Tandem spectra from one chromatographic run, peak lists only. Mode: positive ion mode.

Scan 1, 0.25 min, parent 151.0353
(86.992, 100%)
(105.003, 82%)
(82.013, 62%)
(100.024, 47%)
(123.014, 35%)
(96.990, 25%)
(128.019, 23%)
(110.011, 16%)
(146.027, 16%)
(95.057, 10%)
(129.019, 10%)
(88.991, 10%)
(106.006, 9%)
(101.023, 9%)
(114.989, 9%)
(118.038, 8%)
(102.022, 8%)
(128.935, 8%)
(90.903, 8%)
(91.057, 8%)
(97.012, 7%)
(132.008, 7%)
(89.052, 7%)
(125.107, 6%)
(85.036, 6%)
(124.992, 6%)
(126.997, 6%)
(144.946, 6%)
(105.069, 6%)
(128.989, 6%)
(98.999, 5%)
(116.975, 5%)
(124.009, 5%)
(83.015, 5%)
(148.030, 5%)
(84.011, 5%)

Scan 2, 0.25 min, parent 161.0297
(85.013, 100%)
(133.033, 96%)
(103.023, 56%)
(115.026, 47%)
(121.034, 44%)
(161.031, 33%)
(118.947, 33%)
(113.966, 31%)
(151.044, 28%)
(136.950, 18%)
(90.946, 17%)
(84.946, 15%)
(134.034, 15%)
(74.953, 14%)
(98.973, 13%)
(86.015, 13%)
(152.055, 12%)
(88.987, 12%)
(105.023, 11%)
(113.023, 11%)
(110.940, 10%)
(149.024, 10%)
(116.058, 9%)
(136.010, 9%)
(150.982, 9%)
(97.988, 9%)
(97.052, 8%)
(105.002, 8%)
(143.022, 8%)
(87.989, 8%)
(93.068, 7%)
(96.979, 7%)
(100.939, 7%)
(123.013, 7%)
(128.937, 7%)
(152.036, 7%)

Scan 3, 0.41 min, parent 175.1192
(116.072, 100%)
(130.099, 68%)
(159.076, 33%)
(158.090, 17%)
(82.064, 17%)
(87.094, 16%)
(84.961, 14%)
(98.986, 14%)
(151.037, 14%)
(146.028, 13%)
(112.087, 12%)
(113.071, 12%)
(123.011, 7%)
(100.021, 5%)

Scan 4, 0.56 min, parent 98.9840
(98.983, 100%)
(80.976, 13%)

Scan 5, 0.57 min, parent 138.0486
(110.035, 100%)
(119.035, 63%)
(94.040, 31%)
(82.040, 18%)
(138.047, 16%)
(111.038, 12%)
(120.039, 6%)
(120.019, 6%)
(128.045, 4%)
(92.023, 4%)

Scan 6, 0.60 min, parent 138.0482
(110.035, 100%)
(119.035, 77%)
(94.041, 37%)
(138.048, 31%)
(82.040, 23%)
(83.023, 5%)
(120.038, 5%)
(128.046, 4%)
(120.019, 4%)
(111.034, 4%)
(93.008, 3%)
(92.024, 3%)

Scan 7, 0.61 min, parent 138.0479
(110.035, 100%)
(119.035, 84%)
(138.047, 28%)
(94.040, 28%)
(82.041, 26%)
(92.023, 11%)
(120.039, 7%)
(128.042, 5%)
(111.039, 3%)
(120.018, 3%)

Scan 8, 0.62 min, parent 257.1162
(86.097, 100%)
(132.102, 37%)
(87.100, 7%)
(124.985, 7%)
(126.005, 7%)
(137.035, 6%)
(170.924, 6%)
(110.096, 5%)
(132.071, 5%)
(104.111, 5%)
(142.958, 5%)
(133.084, 5%)
(174.986, 5%)
(222.012, 5%)
(120.950, 5%)
(187.933, 5%)
(91.055, 5%)
(98.984, 5%)
(99.043, 5%)
(101.012, 5%)
(186.974, 5%)
(188.923, 5%)
(124.110, 4%)
(166.003, 4%)
(178.968, 4%)
(224.963, 4%)
(131.047, 4%)
(185.947, 4%)
(90.055, 4%)
(168.082, 4%)
(204.007, 4%)
(239.161, 4%)
(185.999, 4%)
(202.941, 4%)
(215.046, 4%)
(213.001, 3%)

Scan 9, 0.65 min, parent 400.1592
(137.046, 100%)
(132.077, 51%)
(90.055, 33%)
(138.049, 4%)
(136.059, 4%)
(133.079, 4%)
(84.044, 4%)

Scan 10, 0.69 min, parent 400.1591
(137.046, 100%)
(132.077, 55%)
(90.055, 23%)
(138.045, 5%)
(136.064, 4%)
(133.079, 4%)
(119.034, 3%)

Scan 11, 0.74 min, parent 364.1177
(137.046, 100%)
(152.056, 21%)
(84.043, 12%)
(135.028, 8%)
(110.034, 7%)
(138.047, 5%)
(136.061, 5%)
(102.057, 5%)
(217.063, 5%)
(364.121, 4%)
(87.028, 3%)
(79.056, 3%)
(108.045, 3%)
(171.013, 3%)

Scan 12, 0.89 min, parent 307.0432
(84.044, 100%)
(76.021, 52%)
(123.055, 39%)
(131.044, 22%)
(231.041, 19%)
(130.049, 18%)
(86.989, 15%)
(79.054, 13%)
(85.040, 13%)
(118.061, 11%)
(199.069, 11%)
(185.036, 9%)
(241.866, 9%)
(265.027, 9%)
(99.001, 8%)
(80.054, 8%)
(148.004, 8%)
(205.036, 8%)
(81.938, 8%)
(104.112, 8%)
(177.031, 8%)
(142.032, 8%)
(196.924, 7%)
(116.018, 7%)
(131.994, 7%)
(180.179, 7%)
(211.006, 7%)
(149.041, 7%)
(187.002, 7%)
(188.985, 7%)
(305.148, 7%)
(131.071, 6%)
(189.010, 6%)
(153.066, 6%)
(258.074, 6%)
(99.949, 6%)

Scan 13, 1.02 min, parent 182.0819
(97.969, 100%)
(113.961, 77%)
(90.948, 30%)
(118.943, 25%)
(131.974, 24%)
(94.066, 21%)
(111.970, 21%)
(123.044, 20%)
(83.049, 18%)
(95.048, 16%)
(116.967, 16%)
(164.979, 15%)
(95.972, 15%)
(152.059, 15%)
(115.975, 13%)
(88.992, 13%)
(100.949, 13%)
(81.070, 12%)
(93.067, 11%)
(120.082, 11%)
(129.067, 11%)
(135.949, 11%)
(166.918, 11%)
(80.062, 10%)
(80.049, 10%)
(95.087, 10%)
(79.015, 10%)
(105.042, 10%)
(112.966, 9%)
(170.984, 9%)
(91.053, 9%)
(101.896, 8%)
(141.961, 8%)
(166.062, 8%)
(75.955, 7%)
(104.954, 7%)

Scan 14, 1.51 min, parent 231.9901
(90.948, 100%)
(100.969, 78%)
(85.030, 60%)
(118.941, 42%)
(136.952, 39%)
(144.956, 34%)
(162.971, 28%)
(146.974, 21%)
(84.961, 21%)
(128.940, 20%)
(146.957, 20%)
(174.993, 20%)
(123.023, 19%)
(208.975, 18%)
(186.010, 17%)
(140.071, 16%)
(100.072, 16%)
(119.944, 16%)
(124.994, 16%)
(116.965, 15%)
(128.963, 15%)
(180.979, 15%)
(214.979, 15%)
(108.957, 15%)
(131.975, 15%)
(159.065, 14%)
(154.958, 14%)
(116.950, 13%)
(178.885, 13%)
(131.002, 13%)
(164.977, 13%)
(125.964, 12%)
(172.951, 12%)
(107.949, 12%)
(132.959, 12%)
(134.974, 12%)

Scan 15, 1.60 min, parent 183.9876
(97.969, 100%)
(113.963, 54%)
(131.973, 31%)
(118.943, 22%)
(74.952, 20%)
(116.971, 19%)
(90.947, 11%)
(136.953, 9%)
(84.948, 8%)
(95.047, 7%)
(141.960, 7%)
(115.979, 6%)
(123.060, 6%)
(106.945, 5%)
(144.974, 5%)
(100.918, 4%)
(172.951, 4%)
(124.057, 4%)
(136.928, 4%)
(125.934, 4%)
(79.056, 4%)
(110.062, 4%)
(126.092, 4%)
(96.944, 4%)
(98.969, 4%)
(74.933, 4%)
(100.947, 4%)
(102.954, 4%)
(105.068, 3%)
(124.968, 3%)
(89.962, 3%)
(85.054, 3%)
(97.027, 3%)
(119.964, 3%)

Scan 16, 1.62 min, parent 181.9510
(97.968, 100%)
(113.964, 75%)
(131.975, 38%)
(136.956, 32%)
(118.944, 19%)
(95.974, 17%)
(90.949, 11%)
(83.053, 11%)
(135.005, 10%)
(77.040, 10%)
(123.055, 10%)
(89.944, 9%)
(176.980, 9%)
(128.936, 9%)
(152.070, 9%)
(74.950, 9%)
(115.984, 9%)
(107.007, 8%)
(96.972, 8%)
(152.119, 8%)
(88.969, 7%)
(88.951, 7%)
(117.946, 7%)
(141.959, 6%)

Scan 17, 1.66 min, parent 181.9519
(97.969, 100%)
(113.964, 91%)
(118.943, 47%)
(90.948, 37%)
(136.955, 23%)
(115.979, 19%)
(93.019, 13%)
(74.953, 13%)
(159.968, 12%)
(131.975, 12%)
(109.952, 11%)
(111.971, 11%)
(116.947, 11%)
(117.920, 11%)
(144.964, 11%)
(121.066, 10%)
(177.982, 10%)
(94.052, 10%)
(100.942, 10%)
(93.072, 9%)
(112.967, 9%)
(128.948, 9%)
(139.120, 9%)
(166.918, 8%)
(124.063, 7%)
(139.972, 7%)
(136.067, 7%)
(160.969, 6%)
(123.053, 5%)
(98.954, 5%)

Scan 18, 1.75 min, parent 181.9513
(113.963, 100%)
(97.968, 90%)
(118.941, 67%)
(136.952, 59%)
(137.092, 29%)
(123.058, 25%)
(131.975, 23%)
(93.069, 22%)
(141.958, 21%)
(167.003, 20%)
(81.032, 20%)
(125.023, 20%)
(155.128, 17%)
(90.948, 15%)
(153.079, 15%)
(80.048, 14%)
(110.070, 14%)
(115.978, 14%)
(74.952, 13%)
(111.967, 13%)
(126.024, 13%)
(158.992, 13%)
(108.057, 12%)
(159.968, 12%)
(122.062, 11%)
(147.069, 9%)
(88.933, 9%)
(133.955, 8%)
(150.056, 8%)

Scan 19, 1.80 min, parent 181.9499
(97.970, 100%)
(113.964, 98%)
(131.975, 46%)
(95.972, 31%)
(115.981, 29%)
(136.952, 26%)
(111.969, 25%)
(118.945, 25%)
(74.953, 20%)
(85.065, 17%)
(154.966, 16%)
(100.018, 15%)
(96.046, 12%)
(90.971, 12%)
(128.942, 12%)
(152.077, 12%)
(98.953, 11%)
(152.970, 11%)
(125.018, 10%)
(113.069, 10%)
(111.083, 10%)
(130.966, 10%)
(99.040, 9%)
(90.949, 8%)
(84.948, 8%)
(120.900, 8%)
(106.941, 8%)
(100.922, 7%)
(163.937, 7%)
(114.967, 7%)
(146.971, 7%)
(102.089, 6%)
(145.928, 5%)

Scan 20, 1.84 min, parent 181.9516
(97.968, 100%)
(113.962, 54%)
(118.943, 32%)
(90.947, 23%)
(141.960, 10%)
(131.978, 9%)
(74.952, 8%)
(93.069, 8%)
(135.115, 8%)
(153.007, 8%)
(112.977, 7%)
(115.942, 7%)
(126.024, 7%)
(84.960, 7%)
(128.987, 7%)
(79.054, 6%)
(154.904, 6%)
(166.084, 6%)
(100.932, 6%)
(116.944, 6%)
(106.942, 6%)
(115.982, 6%)
(118.905, 6%)
(89.941, 6%)
(99.005, 6%)
(156.996, 5%)
(80.993, 5%)
(149.857, 5%)
(159.031, 5%)
(124.967, 5%)
(95.975, 3%)

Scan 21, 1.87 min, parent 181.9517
(97.968, 100%)
(113.965, 89%)
(141.959, 39%)
(118.942, 37%)
(159.966, 15%)
(95.083, 15%)
(136.954, 14%)
(128.936, 14%)
(123.054, 13%)
(80.050, 12%)
(75.961, 11%)
(155.030, 11%)
(180.115, 11%)
(105.948, 11%)
(122.061, 10%)
(154.927, 10%)
(126.091, 10%)
(98.999, 9%)
(131.968, 9%)
(100.943, 8%)
(90.946, 8%)
(134.076, 8%)
(113.027, 7%)
(96.976, 7%)
(76.006, 6%)
(88.951, 6%)
(114.969, 5%)
(121.070, 5%)

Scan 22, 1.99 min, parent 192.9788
(164.987, 100%)
(116.965, 35%)
(107.051, 32%)
(90.946, 31%)
(74.952, 29%)
(79.057, 21%)
(113.964, 19%)
(123.965, 19%)
(135.010, 18%)
(100.942, 18%)
(132.956, 16%)
(110.069, 16%)
(142.939, 16%)
(93.074, 15%)
(134.974, 15%)
(90.972, 15%)
(192.980, 15%)
(103.966, 14%)
(106.063, 14%)
(107.961, 14%)
(117.959, 14%)
(135.026, 14%)
(149.015, 14%)
(111.073, 14%)
(116.923, 13%)
(129.064, 13%)
(84.959, 13%)
(97.969, 13%)
(188.925, 13%)
(162.059, 12%)
(177.163, 12%)
(115.953, 12%)
(190.924, 12%)
(86.005, 10%)
(145.988, 10%)
(146.940, 9%)

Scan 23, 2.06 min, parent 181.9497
(113.964, 100%)
(97.968, 43%)
(136.955, 41%)
(131.974, 38%)
(118.941, 33%)
(159.968, 27%)
(90.949, 24%)
(128.940, 21%)
(141.958, 19%)
(181.947, 17%)
(98.969, 16%)
(111.970, 13%)
(110.063, 13%)
(150.056, 13%)
(107.947, 12%)
(125.966, 12%)
(140.072, 12%)
(123.045, 12%)
(124.056, 12%)
(95.050, 11%)
(127.051, 11%)
(116.988, 11%)
(130.976, 11%)
(107.044, 11%)
(74.953, 10%)
(125.113, 10%)
(84.947, 9%)
(105.045, 9%)
(124.041, 9%)
(115.977, 9%)
(95.972, 8%)
(139.093, 8%)
(80.105, 7%)
(156.134, 7%)
(78.033, 6%)

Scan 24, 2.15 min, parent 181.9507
(97.969, 100%)
(113.963, 28%)
(118.942, 19%)
(106.946, 13%)
(116.965, 10%)
(136.956, 9%)
(126.954, 8%)
(88.953, 7%)
(89.938, 7%)
(95.972, 7%)
(123.056, 6%)
(74.953, 6%)
(117.014, 6%)
(131.973, 5%)
(83.050, 5%)
(135.003, 4%)
(105.040, 3%)

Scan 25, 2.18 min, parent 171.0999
(84.961, 100%)
(100.993, 20%)
(110.977, 19%)
(126.090, 16%)
(109.032, 16%)
(80.059, 14%)
(154.938, 14%)
(81.041, 14%)
(83.967, 14%)
(82.029, 14%)
(102.969, 14%)
(111.043, 14%)
(107.959, 13%)
(128.937, 12%)
(155.008, 12%)
(110.848, 9%)
(109.067, 5%)

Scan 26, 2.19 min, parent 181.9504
(113.963, 100%)
(97.968, 60%)
(90.946, 43%)
(115.983, 28%)
(118.943, 26%)
(154.961, 22%)
(113.016, 17%)
(88.948, 16%)
(116.939, 16%)
(156.991, 16%)
(128.940, 12%)
(124.994, 12%)
(131.970, 12%)
(156.137, 12%)
(92.947, 11%)
(95.973, 11%)
(112.971, 11%)
(176.972, 11%)
(93.878, 9%)
(136.952, 9%)
(162.875, 9%)
(109.958, 8%)
(102.965, 8%)
(151.087, 7%)
(88.985, 6%)

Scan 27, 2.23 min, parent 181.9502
(97.969, 100%)
(113.964, 81%)
(108.959, 35%)
(100.939, 25%)
(118.940, 24%)
(131.973, 21%)
(90.948, 21%)
(116.974, 17%)
(111.968, 16%)
(155.037, 15%)
(79.054, 14%)
(136.951, 13%)
(105.050, 12%)
(134.957, 11%)
(98.980, 11%)
(123.051, 10%)
(154.962, 10%)
(105.955, 9%)
(74.948, 9%)
(88.953, 9%)
(95.964, 8%)
(160.008, 8%)
(122.080, 8%)
(120.978, 8%)
(121.970, 7%)
(138.054, 7%)
(109.066, 7%)
(146.979, 6%)
(114.960, 6%)
(95.943, 5%)

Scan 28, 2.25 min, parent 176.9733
(130.067, 100%)
(158.060, 43%)
(90.949, 31%)
(119.047, 29%)
(87.979, 22%)
(108.958, 19%)
(88.040, 17%)
(132.044, 17%)
(86.975, 16%)
(91.057, 16%)
(113.006, 16%)
(88.015, 15%)
(116.971, 15%)
(118.984, 15%)
(167.008, 15%)
(91.956, 15%)
(171.030, 15%)
(97.970, 13%)
(152.956, 13%)
(99.954, 13%)
(116.989, 12%)
(128.952, 12%)
(131.048, 12%)
(145.002, 12%)
(149.025, 12%)
(159.057, 12%)
(113.964, 11%)
(137.059, 11%)
(99.007, 10%)
(101.988, 9%)
(168.955, 9%)
(97.009, 8%)
(100.973, 7%)
(83.052, 7%)
(120.084, 7%)
(132.959, 7%)

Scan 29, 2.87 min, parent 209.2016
(209.203, 100%)
(82.053, 22%)
(95.058, 21%)
(79.052, 15%)
(105.068, 13%)
(110.082, 12%)
(126.972, 11%)
(147.115, 11%)
(133.047, 10%)
(95.024, 8%)
(131.090, 8%)
(114.068, 7%)
(107.049, 4%)

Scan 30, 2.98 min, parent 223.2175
(223.218, 100%)
(82.052, 35%)
(96.070, 21%)
(95.060, 15%)
(149.024, 11%)
(117.072, 8%)
(109.074, 7%)
(159.085, 7%)
(137.105, 7%)
(176.146, 5%)
(158.975, 5%)
(136.047, 5%)
(147.123, 5%)
(76.031, 5%)
(204.083, 5%)
(103.055, 5%)
(108.086, 4%)
(148.037, 4%)
(155.083, 4%)
(81.046, 4%)
(129.071, 4%)
(79.050, 4%)
(124.087, 4%)
(133.062, 4%)
(180.981, 4%)
(173.092, 4%)
(192.906, 4%)
(88.951, 4%)
(83.056, 4%)
(138.111, 4%)
(105.044, 3%)
(123.045, 3%)
(167.089, 3%)
(189.119, 3%)
(87.046, 3%)
(164.993, 3%)

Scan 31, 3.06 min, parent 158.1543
(158.155, 100%)
(102.093, 13%)
(74.937, 11%)
(125.005, 9%)
(114.988, 8%)
(113.970, 8%)
(133.970, 7%)
(91.056, 7%)
(90.946, 7%)
(92.945, 7%)
(128.116, 6%)
(144.094, 6%)
(130.066, 6%)
(116.971, 4%)
(116.063, 4%)
(137.967, 4%)
(131.972, 4%)

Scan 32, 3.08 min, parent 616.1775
(498.149, 100%)
(557.164, 60%)
(616.178, 46%)
(497.142, 38%)
(499.153, 32%)
(558.166, 22%)
(483.127, 13%)
(496.154, 7%)
(484.131, 6%)
(184.074, 6%)
(500.157, 5%)
(555.168, 5%)
(86.097, 4%)
(559.172, 4%)
(614.180, 3%)
(482.121, 3%)

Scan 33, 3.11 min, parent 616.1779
(498.150, 100%)
(557.164, 71%)
(616.178, 64%)
(497.143, 38%)
(499.153, 29%)
(558.167, 27%)
(483.127, 10%)
(496.153, 7%)
(555.168, 6%)
(614.182, 6%)
(484.131, 6%)
(500.156, 5%)
(559.170, 5%)
(469.112, 3%)
(482.121, 3%)

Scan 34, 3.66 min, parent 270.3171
(270.318, 100%)
(79.055, 21%)
(251.214, 17%)
(225.218, 10%)
(154.917, 9%)
(142.078, 9%)
(253.179, 9%)
(91.053, 8%)
(95.085, 8%)
(137.046, 8%)
(208.216, 8%)
(199.044, 8%)
(105.072, 7%)
(107.089, 7%)
(167.947, 7%)
(83.038, 7%)
(83.084, 7%)
(171.973, 7%)
(189.952, 7%)
(203.942, 7%)
(223.148, 7%)
(105.045, 7%)
(86.069, 6%)
(113.058, 6%)
(81.030, 6%)
(148.041, 6%)
(205.047, 6%)
(107.982, 6%)
(226.257, 6%)
(229.056, 6%)
(241.126, 6%)
(170.065, 5%)
(176.983, 5%)
(93.070, 5%)
(201.959, 5%)
(208.876, 5%)

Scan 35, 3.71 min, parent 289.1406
(188.925, 100%)
(170.912, 79%)
(256.005, 70%)
(213.956, 51%)
(214.942, 44%)
(195.946, 43%)
(269.983, 41%)
(180.909, 39%)
(104.110, 36%)
(79.056, 35%)
(206.935, 34%)
(81.066, 32%)
(196.937, 28%)
(164.989, 28%)
(154.947, 23%)
(107.088, 21%)
(184.074, 21%)
(93.069, 20%)
(146.975, 18%)
(190.913, 18%)
(109.066, 17%)
(125.001, 17%)
(168.918, 17%)
(81.034, 16%)
(144.078, 15%)
(227.204, 15%)
(105.072, 15%)
(136.908, 14%)
(158.015, 14%)
(177.939, 14%)
(175.920, 14%)
(270.793, 14%)
(93.055, 13%)
(95.051, 13%)
(121.976, 13%)
(178.917, 13%)

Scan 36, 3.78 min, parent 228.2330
(228.234, 100%)
(91.055, 31%)
(118.942, 24%)
(160.990, 15%)
(97.968, 14%)
(107.058, 14%)
(116.068, 13%)
(171.006, 13%)
(130.125, 12%)
(130.115, 11%)
(152.998, 11%)
(107.083, 10%)
(205.017, 10%)
(96.078, 9%)
(204.977, 9%)
(166.977, 9%)
(168.980, 9%)
(186.952, 9%)
(111.080, 9%)
(117.110, 9%)
(181.946, 9%)
(126.984, 8%)
(135.945, 8%)
(102.946, 8%)
(100.944, 7%)
(131.980, 7%)
(124.974, 7%)
(175.147, 7%)
(106.078, 7%)
(154.004, 7%)
(202.957, 7%)
(204.029, 7%)
(136.957, 6%)
(178.947, 6%)
(79.053, 6%)
(128.964, 5%)

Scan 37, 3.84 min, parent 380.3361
(378.390, 100%)
(127.031, 47%)
(129.048, 40%)
(89.060, 39%)
(145.039, 34%)
(363.302, 34%)
(133.083, 33%)
(195.127, 25%)
(105.072, 25%)
(202.157, 24%)
(166.980, 23%)
(93.067, 22%)
(129.022, 22%)
(90.064, 20%)
(131.085, 20%)
(111.037, 20%)
(157.097, 19%)
(99.044, 19%)
(168.994, 19%)
(225.026, 19%)
(157.972, 18%)
(159.080, 18%)
(95.086, 17%)
(126.071, 17%)
(87.099, 17%)
(107.089, 17%)
(243.104, 17%)
(120.089, 16%)
(156.988, 16%)
(131.055, 16%)
(174.923, 16%)
(359.430, 15%)
(107.048, 15%)
(124.101, 15%)
(217.989, 14%)
(279.030, 14%)

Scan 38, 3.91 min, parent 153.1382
(153.137, 100%)
(113.965, 11%)
(122.086, 6%)
(128.937, 6%)
(131.974, 5%)
(96.084, 5%)
(122.074, 4%)
(110.939, 4%)
(90.947, 3%)
(146.981, 3%)
(129.947, 3%)
(110.959, 3%)
(96.067, 3%)
(88.950, 3%)
(100.946, 2%)

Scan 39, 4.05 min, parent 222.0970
(137.008, 100%)
(171.014, 96%)
(123.991, 50%)
(75.025, 40%)
(118.998, 31%)
(155.023, 31%)
(114.989, 30%)
(166.945, 30%)
(132.996, 27%)
(153.003, 24%)
(97.968, 22%)
(158.933, 22%)
(93.037, 21%)
(175.946, 21%)
(170.944, 19%)
(116.970, 18%)
(156.022, 18%)
(157.003, 15%)
(125.992, 15%)
(202.969, 15%)
(131.979, 14%)
(168.919, 14%)
(140.004, 13%)
(100.941, 12%)
(151.025, 12%)
(105.980, 12%)
(114.949, 11%)
(115.986, 11%)
(216.960, 11%)
(105.067, 10%)
(110.986, 10%)
(216.983, 10%)
(95.014, 10%)
(112.991, 10%)
(182.052, 10%)
(188.953, 10%)

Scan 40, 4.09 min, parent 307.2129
(171.014, 100%)
(137.009, 72%)
(155.019, 55%)
(121.014, 45%)
(153.003, 33%)
(75.028, 21%)
(118.998, 14%)
(156.997, 14%)
(138.988, 13%)
(173.009, 12%)
(93.038, 11%)
(81.070, 10%)
(223.122, 10%)
(138.012, 9%)
(221.105, 9%)
(81.035, 7%)
(104.981, 7%)
(122.018, 6%)
(105.067, 6%)
(123.063, 6%)
(172.015, 6%)
(118.076, 5%)
(139.024, 5%)
(135.115, 5%)
(154.003, 5%)
(95.085, 5%)
(151.114, 5%)
(161.099, 5%)
(119.998, 5%)
(247.124, 5%)
(135.041, 5%)
(132.958, 4%)
(139.994, 4%)
(149.865, 4%)
(95.050, 4%)
(170.100, 4%)

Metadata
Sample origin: Mus musculus
Mass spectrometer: maXis
Study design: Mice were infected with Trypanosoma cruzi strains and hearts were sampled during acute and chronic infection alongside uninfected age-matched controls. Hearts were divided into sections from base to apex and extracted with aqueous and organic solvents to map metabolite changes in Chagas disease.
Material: heart tissue
Health: uninfected control
Dataset: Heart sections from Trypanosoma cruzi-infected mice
